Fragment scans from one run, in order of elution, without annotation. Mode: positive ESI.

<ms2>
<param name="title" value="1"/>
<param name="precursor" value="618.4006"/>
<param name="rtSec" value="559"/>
<mz_values>87.0440 121.0652 137.1053 163.0719 189.0903 211.0953 219.7465 221.0863 252.2706 264.2713 294.1367 296.1343 305.1777 312.1421 334.1292 335.2234 336.2254 359.2718 361.2364 365.1847 371.2997 378.2728 393.9734 415.9729 417.2753 418.2680 421.2604 446.2601 458.0449 505.2928 540.0084 557.4023 558.0142 560.3911 616.4669 618.4033</mz_values>
<intensity_values>476 249 238 342 260 933 309 242 309 271 1000 279 301 260 286 465 320 257 279 338 309 282 688 268 275 257 390 294 249 290 959 282 535 290 249 792</intensity_values>
</ms2>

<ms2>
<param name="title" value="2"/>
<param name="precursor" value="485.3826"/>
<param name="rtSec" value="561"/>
<mz_values>95.0870 109.1027 117.0752 125.0087 142.0439 151.0803 163.0807 172.1701 173.1391 188.1211 197.0836 200.2019 202.1049 204.1135 213.0298 225.0892 228.2308 240.7774 255.2387 277.1652 284.6882 300.1948 305.1713 315.1978 325.8204 326.2893 328.2829 371.1732 377.1870 381.3098 460.3762 460.4259 464.4184 482.4102 483.3129 485.3833</mz_values>
<intensity_values>98 75 90 108 84 110 87 97 67 95 66 74 97 107 89 92 103 77 85 85 126 66 92 87 95 111 95 113 89 111 102 85 66 79 118 1000</intensity_values>
</ms2>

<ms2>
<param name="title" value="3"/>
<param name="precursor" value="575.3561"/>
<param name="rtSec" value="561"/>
<mz_values>111.0967 132.1032 134.1076 136.1271 152.1221 165.1409 187.0798 205.1315 215.0918 238.1166 253.1849 280.2681 290.8082 295.1122 304.1617 321.1618 332.2422 349.1733 354.1320 357.2662 395.2063 397.0381 403.2132 459.3176 461.3084 462.2813 463.2268 464.2418 464.2808 465.2391 488.3179 513.3287 514.3487 572.3862 573.4232 575.3604</mz_values>
<intensity_values>114 131 150 159 146 156 127 152 173 146 118 144 148 123 116 156 125 118 169 116 144 120 133 123 230 159 338 125 190 326 131 180 118 417 1000 357</intensity_values>
</ms2>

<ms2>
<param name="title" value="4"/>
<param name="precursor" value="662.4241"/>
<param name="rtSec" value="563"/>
<mz_values>109.1063 111.1208 146.0544 159.0594 163.0959 203.0583 249.0754 259.1726 264.2654 267.0899 268.2673 269.1620 283.0838 304.1596 307.1573 344.2365 438.2923 483.3798 488.2914 493.2805 495.2710 496.2737 523.4754 524.4797 525.4394 534.9874 551.3340 582.4391 600.4213 601.3781 605.3993 608.3965 658.4286 659.4567 660.4426 662.4221</mz_values>
<intensity_values>199 197 174 177 194 174 185 180 222 320 211 211 174 180 183 208 183 199 180 357 494 247 944 360 180 177 362 197 483 228 376 242 194 461 787 1000</intensity_values>
</ms2>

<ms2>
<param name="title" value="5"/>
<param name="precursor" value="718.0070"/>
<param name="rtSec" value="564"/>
<mz_values>115.0763 117.0923 157.1045 175.1360 184.0749 185.0780 186.0779 186.1250 215.1431 233.1754 291.2235 334.1654 389.2566 454.2990 505.3329 563.3853 575.5036 576.5063 577.5172 578.5214 579.5264 658.4324 715.4564 716.4306</mz_values>
<intensity_values>42 204 48 92 1000 106 45 99 94 109 62 43 58 64 45 50 97 94 779 198 100 52 56 155</intensity_values>
</ms2>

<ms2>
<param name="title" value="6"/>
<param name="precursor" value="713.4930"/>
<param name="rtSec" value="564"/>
<mz_values>99.0826 108.0856 109.1027 117.0928 142.9671 146.1145 157.1250 175.1364 181.9508 184.0752 233.1765 242.2913 254.1031 270.1475 288.1602 306.1726 313.2692 318.1659 332.1450 334.1648 339.1733 350.1557 352.1741 390.2313 391.2253 408.2390 413.2946 464.3044 487.3259 544.2752 575.5001 577.5118 635.4549 650.4866 656.4219 711.4124</mz_values>
<intensity_values>164 150 150 715 164 155 299 248 153 1000 175 179 188 155 230 325 161 166 179 701 179 161 529 203 272 232 159 153 199 190 429 301 188 226 310 153</intensity_values>
</ms2>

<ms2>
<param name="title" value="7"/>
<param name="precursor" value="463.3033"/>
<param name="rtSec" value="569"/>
<mz_values>99.0410 112.0499 113.0650 122.0723 129.0119 129.0706 137.0635 137.0936 141.0553 142.0567 157.0529 158.0531 171.1283 183.0786 192.1475 193.1242 197.1087 207.0691 207.1778 214.1162 220.0646 229.0753 247.1639 261.1926 263.2689 306.2765 351.1781 351.2312 352.1796 353.1925 365.2645 371.2419 385.9233 417.4305 419.2195 463.3040</mz_values>
<intensity_values>87 99 94 96 84 72 79 107 459 172 75 74 69 115 71 87 93 74 81 97 85 84 76 76 75 79 251 96 79 129 82 82 94 79 81 1000</intensity_values>
</ms2>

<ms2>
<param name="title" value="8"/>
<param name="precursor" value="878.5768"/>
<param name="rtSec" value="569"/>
<mz_values>158.1381 175.1458 220.1030 305.9831 311.9662 387.7021 388.2581 399.1678 415.1770 416.1759 471.2395 472.2426 489.9488 505.3770 527.3002 528.3010 528.3733 563.3308 564.2538 581.2394 582.2449 583.3669 619.2913 637.2947 638.2978 675.3511 676.3709 690.6333 690.6407 693.3616 693.4207 731.4114 731.4645 749.4317 751.1548 821.5571</mz_values>
<intensity_values>176 160 171 182 160 182 160 187 614 204 849 441 168 157 1000 160 264 240 226 331 325 248 314 399 201 165 212 245 231 416 165 336 196 162 182 168</intensity_values>
</ms2>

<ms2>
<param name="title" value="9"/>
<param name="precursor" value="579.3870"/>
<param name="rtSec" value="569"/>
<mz_values>115.9658 133.1034 163.1086 170.0715 217.1198 219.1779 261.1830 282.2849 286.1354 314.9048 322.9453 337.1807 350.2335 353.1277 362.2693 368.3596 394.0096 397.3746 422.2693 448.4127 449.2465 461.3261 464.5595 465.2498 466.2587 467.2628 478.3493 485.2827 487.4439 505.3083 518.4139 539.3235 576.5407 577.3712 577.6693 579.3875</mz_values>
<intensity_values>84 90 84 99 104 104 86 90 91 93 88 138 124 203 84 88 91 86 97 109 145 90 84 235 314 229 86 95 93 90 84 194 108 697 109 1000</intensity_values>
</ms2>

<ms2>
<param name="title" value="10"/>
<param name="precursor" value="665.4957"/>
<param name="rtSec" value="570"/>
<mz_values>107.0875 137.0982 147.0867 152.1171 193.0855 231.1378 237.0778 259.1725 264.2708 286.0917 293.0157 308.1564 315.1765 323.1597 353.2386 353.2869 394.2543 404.4633 409.2585 438.9458 483.3272 493.2740 495.2693 496.2706 505.3581 523.4705 524.4858 551.3234 552.3275 604.4113 605.4725 606.3935 607.3951 622.0635 663.4370 665.4938</mz_values>
<intensity_values>131 117 109 109 107 121 110 155 221 97 124 98 103 176 150 105 105 109 103 114 103 174 138 145 109 884 271 266 171 159 109 119 140 98 247 1000</intensity_values>
</ms2>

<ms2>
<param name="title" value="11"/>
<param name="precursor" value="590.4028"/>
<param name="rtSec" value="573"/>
<mz_values>82.0689 142.0345 146.1074 169.1087 177.0890 191.1295 193.1216 195.1268 196.8439 207.1380 235.1050 237.1913 238.1486 265.1833 268.1555 278.1731 281.1779 309.2063 310.0846 310.3117 322.1710 325.2504 347.2752 347.3197 366.1586 391.2883 413.2947 420.2559 422.2155 478.2791 479.2757 517.3876 529.3568 532.3687 588.4747 590.4024</mz_values>
<intensity_values>66 67 64 61 228 74 57 56 66 58 60 57 63 57 73 61 58 61 59 137 73 58 59 62 94 61 64 64 58 478 209 58 90 62 58 1000</intensity_values>
</ms2>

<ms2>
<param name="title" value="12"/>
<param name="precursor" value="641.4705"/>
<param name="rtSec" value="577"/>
<mz_values>207.1390 216.1409 223.1010 234.1496 235.1568 260.1318 262.1456 263.1498 264.2729 278.1398 279.1399 280.1558 281.1573 282.1581 298.1675 321.1587 340.1766 420.1582 472.2671 474.2845 477.3186 478.3224 479.3205 532.3038 584.3914 586.4116 639.4329</mz_values>
<intensity_values>119 53 57 500 103 67 294 47 41 172 75 1000 134 45 50 65 48 43 43 44 389 129 42 59 81 71 43</intensity_values>
</ms2>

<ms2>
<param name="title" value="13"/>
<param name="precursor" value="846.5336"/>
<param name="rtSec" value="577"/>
<mz_values>87.0438 99.1240 118.0946 137.0934 146.9853 175.1351 184.0742 231.2464 346.9744 350.1273 351.1376 352.1366 353.2043 365.1690 418.3036 432.1900 456.2970 477.3284 505.2278 646.4066 673.4288 675.4090 690.4288 714.7231 729.5679 783.5054 786.5062 787.5211 789.4784 789.5302 829.6036 842.4890 843.5229 844.5224 844.9043 846.5337</mz_values>
<intensity_values>66 71 66 80 66 71 343 72 75 74 65 66 72 83 83 67 67 89 67 80 88 76 69 69 66 76 115 112 65 104 70 98 234 179 70 1000</intensity_values>
</ms2>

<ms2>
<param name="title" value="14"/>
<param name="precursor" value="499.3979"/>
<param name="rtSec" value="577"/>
<mz_values>65.9991 88.0426 89.0414 109.1004 146.0998 149.1405 153.0918 156.0773 161.0963 181.1656 202.1159 213.1484 216.1072 221.1183 229.1473 239.2341 241.1349 260.2101 265.2332 275.1562 290.2114 339.3263 348.3383 349.2590 351.1786 371.3066 382.3346 382.3968 383.3283 407.3022 454.5110 457.3081 480.2854 483.4009 496.8539 499.4003</mz_values>
<intensity_values>152 111 111 124 106 108 161 113 104 126 152 113 89 126 91 126 108 95 121 119 113 135 115 124 147 91 150 108 117 117 117 95 108 121 130 1000</intensity_values>
</ms2>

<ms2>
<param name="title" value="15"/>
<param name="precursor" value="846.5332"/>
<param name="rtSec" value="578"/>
<mz_values>97.1038 122.0590 127.1535 132.0162 184.0737 184.0985 185.0758 242.0620 269.0835 304.1995 323.1289 349.1342 355.0890 367.3584 389.1760 393.1812 404.2273 406.1813 408.2057 449.2926 477.2411 516.3382 652.4098 661.6201 663.6534 667.4689 675.3879 687.8462 736.3978 786.5150 787.5150 843.5290 844.0894 844.5170 844.6182 846.5315</mz_values>
<intensity_values>49 55 53 48 257 47 85 61 58 54 55 76 53 49 49 49 58 49 59 62 62 60 73 65 48 53 68 50 53 109 111 221 48 173 53 1000</intensity_values>
</ms2>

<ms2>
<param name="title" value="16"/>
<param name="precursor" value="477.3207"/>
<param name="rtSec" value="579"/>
<mz_values>74.0281 79.0589 92.0490 113.9220 123.1209 127.0393 127.0796 135.1193 137.1284 139.0228 139.0814 153.0566 155.0685 156.0576 173.0893 193.0468 211.0555 213.1805 214.1248 234.1120 235.0639 243.1940 252.0536 253.0689 293.1789 304.1198 304.1665 306.1720 311.2962 358.2171 364.3113 365.1957 365.2686 366.1956 417.2945 477.3192</mz_values>
<intensity_values>39 37 41 48 44 38 43 40 38 43 40 462 48 47 37 39 38 71 41 58 82 100 44 95 44 39 71 37 39 40 39 588 45 117 48 1000</intensity_values>
</ms2>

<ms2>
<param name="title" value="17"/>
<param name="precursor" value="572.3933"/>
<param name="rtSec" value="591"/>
<mz_values>121.0772 134.1006 150.0646 159.1145 165.0949 167.0700 177.0907 192.0428 202.1223 204.1153 211.0932 220.1349 223.1315 224.0696 229.1536 248.1287 249.1293 251.1323 253.1076 254.1505 255.1624 266.1406 267.1435 268.1603 297.1392 317.1703 349.1481 400.2461 457.3062 460.2631 461.2791 512.3696 513.3718 514.3756 570.4419 572.3939</mz_values>
<intensity_values>76 80 75 75 119 74 243 82 107 121 74 152 110 73 76 252 134 74 77 76 86 600 82 85 83 94 81 307 137 345 171 317 146 82 132 1000</intensity_values>
</ms2>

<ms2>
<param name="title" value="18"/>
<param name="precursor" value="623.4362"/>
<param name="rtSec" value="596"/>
<mz_values>187.1273 234.1491 235.1385 235.1587 252.2724 264.2706 265.2728 278.1390 281.1411 282.2832 292.1568 292.3120 294.1697 295.1721 296.1465 333.9448 338.1617 339.1583 355.1964 390.2663 391.2726 393.9733 398.1856 409.2686 450.2780 451.2931 465.3260 477.9911 510.3089 511.3097 540.0071 541.0299 558.0150 620.3714 621.4033 623.4338</mz_values>
<intensity_values>107 291 128 137 102 438 201 446 121 102 134 111 355 118 97 114 380 110 118 109 131 134 333 109 329 107 98 202 1000 258 392 99 146 104 111 261</intensity_values>
</ms2>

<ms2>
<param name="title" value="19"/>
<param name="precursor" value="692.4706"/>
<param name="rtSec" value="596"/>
<mz_values>85.1057 86.0970 137.1333 184.0765 200.0979 228.0862 267.1259 273.0341 306.2141 317.2021 339.1110 340.2148 348.1879 498.3455 520.3275 521.3384 539.6647 551.5062 552.5026 580.3480 581.3407 610.4740 611.4695 612.4766 632.4472 632.5371 633.4514 634.4536 688.5146 689.4117 689.5098 689.9307 690.5196 690.5992 690.6705 692.4724</mz_values>
<intensity_values>67 58 80 98 76 110 68 59 91 115 64 84 97 72 76 91 59 145 102 96 78 63 137 61 195 88 128 109 68 64 190 63 150 60 59 1000</intensity_values>
</ms2>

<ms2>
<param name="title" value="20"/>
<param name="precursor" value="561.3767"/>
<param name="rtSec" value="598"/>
<mz_values>101.0771 137.0634 139.1354 149.1310 151.0769 167.1111 175.1511 193.1246 198.0811 209.1127 224.0607 235.1340 236.1294 237.1132 241.1970 248.1721 253.0331 264.0985 276.1171 279.1510 281.1395 288.9873 290.2051 327.1457 362.2254 362.2543 391.2251 404.3995 424.7772 449.2556 500.3542 517.3979 558.4359 559.3810 559.4470 561.3765</mz_values>
<intensity_values>108 101 98 85 109 90 95 112 147 163 101 172 103 489 90 95 85 85 92 93 171 90 84 104 100 85 103 100 96 130 109 84 171 332 141 1000</intensity_values>
</ms2>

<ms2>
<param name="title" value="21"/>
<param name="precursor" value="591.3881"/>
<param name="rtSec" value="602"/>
<mz_values>118.0841 137.1344 149.0590 155.0710 187.0892 187.1572 193.0517 194.0509 196.0609 199.1290 207.0607 208.0717 211.0622 212.0648 213.0768 229.0769 247.2422 267.1213 267.8202 285.1324 286.1525 297.1066 305.1443 310.3168 311.3114 327.3415 362.2280 368.2188 419.2450 479.2602 480.2748 528.3828 531.3691 545.3549 589.4268 591.3884</mz_values>
<intensity_values>60 50 94 50 44 47 224 44 47 45 56 51 201 51 56 79 47 75 48 83 47 44 44 107 45 91 44 56 111 194 134 49 95 63 104 1000</intensity_values>
</ms2>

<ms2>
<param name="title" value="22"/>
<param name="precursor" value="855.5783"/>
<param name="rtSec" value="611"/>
<mz_values>159.1370 190.1312 293.1687 298.1864 322.2097 332.1875 356.1808 358.1694 360.1753 377.1858 378.1932 378.2761 379.1972 387.2245 415.2267 416.2256 420.1999 421.2077 434.2499 438.2226 438.2711 451.2427 452.2664 489.2962 494.2737 544.3638 628.3856 637.3946 651.4302 691.4435 793.6035 795.5449 798.5159 800.5201 853.5515 855.5700</mz_values>
<intensity_values>79 96 110 83 86 114 106 115 140 81 479 90 168 81 222 123 114 114 130 82 113 83 82 96 118 81 83 90 82 88 83 163 115 110 82 1000</intensity_values>
</ms2>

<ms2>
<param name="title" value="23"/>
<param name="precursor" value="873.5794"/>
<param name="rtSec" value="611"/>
<mz_values>87.0457 102.0908 177.1190 184.0741 232.1725 265.2560 293.1108 298.2345 311.1205 355.1399 371.2417 372.1692 411.2452 430.2336 439.1830 454.3842 518.4900 525.2946 529.3924 530.2938 542.3271 550.4119 598.4006 687.6169 725.5578 789.4231 791.5630 791.6060 792.5753 810.6025 811.5422 812.5222 813.5566 814.5604 871.4958 873.5800</mz_values>
<intensity_values>137 166 137 301 132 134 159 116 125 130 130 153 130 175 130 130 185 134 121 134 187 121 118 169 118 125 355 134 137 118 141 128 674 219 128 1000</intensity_values>
</ms2>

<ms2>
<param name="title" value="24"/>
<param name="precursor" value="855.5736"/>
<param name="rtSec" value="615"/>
<mz_values>105.0344 184.0754 206.1351 240.1211 242.1213 283.0184 294.1879 305.9826 342.2213 349.1710 360.1784 376.1806 378.1912 379.1945 415.2233 416.2214 417.2271 420.2189 420.2709 421.2508 433.2368 434.2410 441.2443 450.2422 462.3180 516.3497 534.1013 565.4001 605.3807 630.3819 691.4464 796.5511 851.5269 852.6055 853.5743 855.5715</mz_values>
<intensity_values>78 137 88 78 85 121 81 101 89 79 110 94 221 89 262 141 100 159 78 126 113 101 88 122 81 82 84 79 110 89 100 89 82 82 106 1000</intensity_values>
</ms2>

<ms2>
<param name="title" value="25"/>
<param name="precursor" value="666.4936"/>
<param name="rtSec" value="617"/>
<mz_values>157.1237 190.1604 205.0849 210.0791 216.1387 217.1403 234.1517 244.1321 251.0962 252.0905 252.2716 262.1446 264.2698 265.2723 269.0967 272.1269 280.1553 281.1556 288.1252 290.1410 294.1327 306.1332 308.1501 309.1550 326.1598 327.1646 362.2041 364.2134 382.2218 498.3448 533.4329 551.3290 607.3931 608.3951 610.4595 664.5499</mz_values>
<intensity_values>102 115 113 98 254 204 192 251 94 91 134 299 306 100 84 142 277 86 136 201 303 152 1000 294 156 120 120 89 95 81 81 102 133 98 146 93</intensity_values>
</ms2>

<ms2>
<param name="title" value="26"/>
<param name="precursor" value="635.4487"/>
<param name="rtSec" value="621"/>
<mz_values>116.0836 151.0744 168.0452 198.1118 199.0699 203.0951 262.2516 264.2735 291.1438 297.1920 298.2724 309.3140 362.1898 363.1763 364.1787 409.1821 411.2062 412.2027 445.2947 462.3163 476.2918 497.2854 503.3120 505.3137 521.3102 522.3187 523.3254 523.4226 524.3295 591.0131 632.4419 632.5236 633.2468 633.4354 633.6240 635.4507</mz_values>
<intensity_values>39 42 35 33 33 40 56 63 33 34 32 37 44 67 34 106 66 40 34 34 33 66 33 39 87 109 283 41 54 35 41 40 47 568 38 1000</intensity_values>
</ms2>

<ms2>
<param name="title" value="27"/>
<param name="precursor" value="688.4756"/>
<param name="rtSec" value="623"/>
<mz_values>95.0870 233.0830 244.1356 251.0898 260.1319 262.1440 264.1593 269.1033 288.1228 290.1429 302.2128 306.1375 307.1882 308.1519 317.2266 321.2864 362.2020 383.2373 514.3155 515.3224 516.3251 519.3688 520.3711 521.3711 575.3322 576.3470 577.3558 610.4685 626.4392 627.4426 628.4521 632.4500 645.3598 685.5082 686.4575 688.4745</mz_values>
<intensity_values>48 77 83 152 74 50 62 46 48 47 45 129 45 59 64 46 49 42 117 43 78 49 123 90 47 69 54 137 127 73 226 170 45 71 607 1000</intensity_values>
</ms2>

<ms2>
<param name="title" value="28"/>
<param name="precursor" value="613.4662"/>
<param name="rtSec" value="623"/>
<mz_values>66.0671 99.8657 103.9876 105.0383 123.0846 149.0639 151.0759 169.0481 169.0859 170.0897 177.0530 192.0648 195.0639 196.0698 197.0818 209.0165 221.0472 222.0485 223.0612 225.0464 238.0735 239.0552 240.0602 241.0713 242.0740 259.0745 281.0471 282.2789 285.0141 298.0905 299.0695 301.0540 351.2535 355.0742 357.0748 480.3108</mz_values>
<intensity_values>151 149 146 160 176 300 219 419 158 241 214 245 338 164 401 225 232 254 892 158 225 746 225 1000 270 191 387 279 234 169 475 212 191 590 300 173</intensity_values>
</ms2>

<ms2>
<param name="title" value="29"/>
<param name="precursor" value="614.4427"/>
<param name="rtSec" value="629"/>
<mz_values>97.1080 109.1029 117.1056 174.1348 175.0752 176.0893 179.1066 185.1126 211.0821 213.0737 221.0456 221.0843 223.1397 225.0471 227.9970 235.0930 238.0751 240.0603 241.0698 250.1769 262.2529 274.2611 282.1654 300.0656 328.2151 364.2820 380.2632 380.3188 390.1954 392.2015 497.4141 502.3197 503.3173 504.3215 536.4333 614.4398</mz_values>
<intensity_values>83 98 91 84 91 105 79 83 91 79 166 156 87 163 79 79 86 117 119 91 94 97 81 90 84 80 86 126 122 89 89 301 135 101 115 1000</intensity_values>
</ms2>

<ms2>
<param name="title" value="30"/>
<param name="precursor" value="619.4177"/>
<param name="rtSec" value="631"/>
<mz_values>103.0350 217.1237 227.9974 237.1052 240.2098 264.2755 301.0112 302.2471 377.1577 395.1712 413.9706 420.3595 423.3235 433.2193 475.9916 477.9953 491.3221 495.0037 504.3304 506.3204 506.5963 507.2931 508.2911 540.0105 547.4498 558.0726 558.4093 559.3992 560.3384 560.4280 578.4909 616.4469 616.5618 617.4552 617.5323 619.4175</mz_values>
<intensity_values>65 64 65 57 67 90 57 59 62 79 64 61 59 86 71 130 84 67 66 67 59 167 88 154 59 58 66 86 61 92 71 200 88 104 68 1000</intensity_values>
</ms2>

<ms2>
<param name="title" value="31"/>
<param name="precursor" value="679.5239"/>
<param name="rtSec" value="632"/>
<mz_values>276.1179 279.1360 279.2105 280.1206 280.1428 280.2977 289.1188 292.3045 306.1486 307.2033 353.2064 354.2080 391.2602 392.2667 393.2675 409.2647 437.3453 437.4017 465.3351 466.3364 467.3413 483.3437 489.5084 519.3661 521.3914 549.3909 552.3180 578.5292 595.4659 596.4705 619.5223 621.4099 647.4838 677.4009 677.6311 679.5201</mz_values>
<intensity_values>102 278 131 114 108 92 75 129 98 129 148 108 1000 104 99 187 78 80 226 214 83 198 84 125 75 84 78 100 291 96 76 103 136 315 141 186</intensity_values>
</ms2>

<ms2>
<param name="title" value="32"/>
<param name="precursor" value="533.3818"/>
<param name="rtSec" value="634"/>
<mz_values>122.8909 123.1246 154.0924 174.1977 220.1725 230.1481 249.1496 249.1873 254.2421 264.1538 266.1809 281.2957 282.2809 299.3072 310.3130 376.3001 378.3007 379.3018 380.2939 404.2962 405.3320 421.2562 422.2534 473.3578 531.3058 531.3897 533.3823</mz_values>
<intensity_values>53 50 46 41 40 44 42 43 40 40 61 236 1000 242 46 46 96 46 71 46 44 41 47 62 45 57 76</intensity_values>
</ms2>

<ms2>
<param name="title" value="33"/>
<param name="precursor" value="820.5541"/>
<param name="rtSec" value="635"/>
<mz_values>87.0459 157.1051 157.1251 173.1132 184.0738 192.0652 259.1570 262.1416 272.0957 276.2099 337.2032 360.2335 362.2434 372.0780 374.2061 385.1394 388.1687 420.2015 438.2388 469.2896 476.2628 477.2616 478.2824 521.4153 536.4191 571.4094 588.3813 648.4158 649.4167 762.5208 798.6672 816.5604 816.5856 817.5812 818.5892 820.5533</mz_values>
<intensity_values>183 188 147 191 544 147 167 160 188 152 306 165 144 160 175 173 162 157 147 149 1000 241 157 251 157 162 167 293 296 152 152 186 154 427 167 445</intensity_values>
</ms2>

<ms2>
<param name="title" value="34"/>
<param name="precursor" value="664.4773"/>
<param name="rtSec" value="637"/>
<mz_values>87.0440 99.0827 139.1496 188.1434 190.1251 211.0645 222.1192 232.1335 252.2675 264.2706 278.1372 282.2799 299.3105 321.1977 373.2483 380.2148 392.2845 397.2425 398.2216 440.2253 452.2976 492.3394 493.3388 509.3693 548.4073 552.3530 553.3569 554.3901 605.2778 605.4557 610.5613 661.4590 661.4862 662.4819 662.6146 664.4796</mz_values>
<intensity_values>132 110 103 115 111 238 111 130 216 408 302 159 138 234 105 165 118 115 164 444 103 165 118 309 110 659 280 133 116 106 108 255 175 292 128 1000</intensity_values>
</ms2>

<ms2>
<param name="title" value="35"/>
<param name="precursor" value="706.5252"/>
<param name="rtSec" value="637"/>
<mz_values>119.8729 123.1245 141.1263 151.0755 184.0755 185.0791 186.0793 200.1205 215.1474 236.1341 287.1388 292.8494 294.1605 308.1495 324.1425 370.0063 370.1517 380.2628 482.2720 483.2797 590.3933 591.3879 594.3994 595.4023 606.5552 607.5568 646.4650 702.5045 703.5095 704.5137 706.5239</mz_values>
<intensity_values>48 48 41 42 1000 177 41 63 42 41 50 50 40 74 76 44 41 46 83 47 43 51 126 77 53 48 41 136 126 104 289</intensity_values>
</ms2>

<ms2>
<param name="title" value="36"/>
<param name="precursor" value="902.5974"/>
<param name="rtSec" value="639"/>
<mz_values>99.0786 118.0883 202.1247 207.1236 253.1154 261.1671 276.1237 304.1287 309.1324 319.2162 325.0983 351.1587 360.1747 369.1526 390.0583 392.1654 404.1758 406.1820 411.1715 420.1848 425.2404 463.2582 467.1856 477.3024 650.4370 739.5401 765.5245 837.3755 842.5734 845.5233 845.6273 847.6169 898.6089 899.5949 900.5861 902.5966</mz_values>
<intensity_values>92 124 78 77 83 84 84 75 95 77 86 80 81 86 75 91 112 80 78 89 91 135 115 91 75 81 94 104 81 77 77 97 104 149 354 1000</intensity_values>
</ms2>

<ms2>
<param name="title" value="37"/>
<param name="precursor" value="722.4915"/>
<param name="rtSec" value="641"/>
<mz_values>95.0914 120.9679 149.0995 163.1163 184.0756 193.0838 223.7455 239.0943 247.0878 252.1517 252.2770 265.2714 267.0886 279.1611 285.0956 323.1445 335.1945 341.1570 542.4965 577.5140 578.5229 605.3860 605.5506 607.3552 625.5294 627.5189 659.4394 660.4615 661.4586 663.4597 665.4093 666.4857 719.4714 719.5926 720.4715 722.4894</mz_values>
<intensity_values>134 105 105 105 457 164 115 272 113 113 105 168 241 108 283 210 105 129 126 189 271 171 103 129 143 110 253 148 325 105 105 129 1000 216 290 888</intensity_values>
</ms2>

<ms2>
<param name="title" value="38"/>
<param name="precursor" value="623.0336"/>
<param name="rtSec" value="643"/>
<mz_values>98.0604 109.1028 125.1333 185.9465 195.1242 226.9805 251.2627 264.2690 265.2735 267.1963 268.1784 268.9929 282.2812 293.1932 334.2312 373.9631 393.9745 396.0016 396.9871 413.9833 415.0102 415.9733 455.9908 475.9817 477.9906 487.3395 494.0104 540.0066 558.0107 619.3685 619.5894 620.3776 620.4409 621.4260 621.4678 623.0336</mz_values>
<intensity_values>219 211 241 294 275 223 268 973 317 211 257 253 638 226 223 460 279 283 238 343 257 347 528 486 249 241 253 1000 479 351 215 264 324 366 275 736</intensity_values>
</ms2>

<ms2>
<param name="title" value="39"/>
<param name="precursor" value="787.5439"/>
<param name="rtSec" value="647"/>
<mz_values>164.0162 166.0950 184.0747 185.0800 212.1602 277.2113 295.1168 353.1225 398.2429 546.3344 593.4167 605.5359 608.4795 633.4489 666.3860 666.7761 680.8316 689.6531 705.0212 705.5455 706.5462 727.5182 728.5388 784.5928 787.5422</mz_values>
<intensity_values>59 51 1000 93 42 42 48 44 44 49 56 55 47 49 49 46 40 47 42 41 85 127 67 70 663</intensity_values>
</ms2>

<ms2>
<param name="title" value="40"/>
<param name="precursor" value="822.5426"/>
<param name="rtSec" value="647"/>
<mz_values>120.9722 130.1002 189.1311 219.0984 235.0925 253.1152 265.0102 265.1055 278.1189 281.1003 283.1161 283.1573 297.2159 305.1086 305.1781 306.9830 341.1216 377.2988 393.1713 435.2843 450.2878 491.3533 498.3444 553.7751 702.4847 707.3983 710.4205 759.4838 760.5162 761.5223 762.5417 818.5670 819.5199 819.5862 820.5447 822.5430</mz_values>
<intensity_values>120 152 128 154 282 112 146 478 114 174 466 146 128 114 134 122 160 126 116 202 234 120 124 120 118 202 114 118 204 156 162 314 530 454 778 1000</intensity_values>
</ms2>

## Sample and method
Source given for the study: Homo sapiens
MS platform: maXis
Preparation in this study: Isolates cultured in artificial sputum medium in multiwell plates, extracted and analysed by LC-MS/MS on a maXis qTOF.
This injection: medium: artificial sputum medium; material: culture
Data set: CF Strains ASM Media
Tags: Cystic Fibrosis, isolates, pathogen
